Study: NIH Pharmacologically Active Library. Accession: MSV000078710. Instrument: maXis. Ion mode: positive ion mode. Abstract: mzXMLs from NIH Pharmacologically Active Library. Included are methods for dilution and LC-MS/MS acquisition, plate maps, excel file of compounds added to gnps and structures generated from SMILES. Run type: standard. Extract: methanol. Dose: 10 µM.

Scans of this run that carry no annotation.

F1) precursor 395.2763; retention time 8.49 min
-----
(143.0837, 238)
(181.1033, 491)
(195.1166, 550)
(211.1489, 999)
(212.1500, 386)
(320.1440, 238)
(321.1693, 231)
(379.2404, 231)
(393.2185, 196)
(393.2464, 249)
-----

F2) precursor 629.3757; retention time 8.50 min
-----
(115.1123, 252)
(137.1330, 279)
(158.9648, 252)
(171.1212, 279)
(184.8876, 247)
(301.2027, 247)
(591.9080, 258)
(600.4026, 290)
(613.3764, 247)
(629.3674, 999)
-----

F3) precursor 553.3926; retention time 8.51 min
-----
(221.7641, 138)
(229.1275, 138)
(386.1974, 150)
(393.1456, 153)
(486.1945, 169)
(492.2874, 184)
(504.8062, 160)
(550.6135, 289)
(551.3676, 205)
(553.3863, 999)
-----

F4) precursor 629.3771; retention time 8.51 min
-----
(119.0078, 240)
(178.0957, 245)
(184.1924, 269)
(190.1721, 240)
(242.2996, 245)
(554.3561, 273)
(627.3743, 306)
(627.4174, 302)
(627.5124, 363)
(629.3682, 999)
-----

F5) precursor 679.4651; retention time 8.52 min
-----
(97.0599, 215)
(163.1248, 176)
(220.1813, 176)
(236.9848, 172)
(243.9444, 235)
(263.0304, 192)
(411.7752, 184)
(621.8994, 247)
(677.4415, 262)
(679.4556, 999)
-----

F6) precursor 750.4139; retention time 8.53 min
-----
(387.2096, 64)
(631.3973, 73)
(693.3481, 235)
(694.3561, 152)
(695.3460, 180)
(709.3788, 999)
(710.3809, 618)
(711.3743, 599)
(712.3773, 247)
(713.3762, 106)
-----

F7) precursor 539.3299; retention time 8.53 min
-----
(159.1104, 77)
(282.2759, 105)
(441.2151, 347)
(442.2162, 125)
(497.2765, 999)
(498.2805, 277)
(499.2956, 132)
(536.3687, 84)
(537.3339, 130)
(537.3962, 141)
-----

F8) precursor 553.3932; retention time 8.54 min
-----
(101.0552, 699)
(112.0578, 766)
(123.9854, 766)
(124.0807, 833)
(128.9226, 816)
(209.8821, 816)
(385.1985, 833)
(538.5281, 816)
(551.3719, 999)
(551.6163, 983)
-----

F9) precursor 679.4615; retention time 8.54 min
-----
(129.9733, 135)
(158.9799, 143)
(161.1050, 140)
(165.1648, 137)
(438.2211, 143)
(495.2646, 153)
(641.9370, 140)
(663.9427, 137)
(677.4552, 153)
(679.4601, 999)
-----

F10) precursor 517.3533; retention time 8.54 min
-----
(81.8806, 161)
(132.0922, 161)
(184.8906, 172)
(251.0464, 999)
(307.1013, 424)
(363.1715, 609)
(364.1646, 172)
(365.1875, 158)
(514.3220, 175)
(515.3779, 165)
-----

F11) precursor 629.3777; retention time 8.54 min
-----
(158.8193, 627)
(158.9652, 551)
(182.8954, 551)
(213.1211, 641)
(313.1992, 641)
(317.2524, 666)
(371.1797, 768)
(419.2443, 564)
(626.3958, 666)
(627.3860, 999)
-----

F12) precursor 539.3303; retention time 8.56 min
-----
(201.8661, 80)
(329.3550, 88)
(385.1530, 106)
(441.2165, 530)
(442.2212, 163)
(497.2750, 999)
(498.2796, 339)
(506.5423, 91)
(537.4005, 92)
(539.3235, 99)
-----
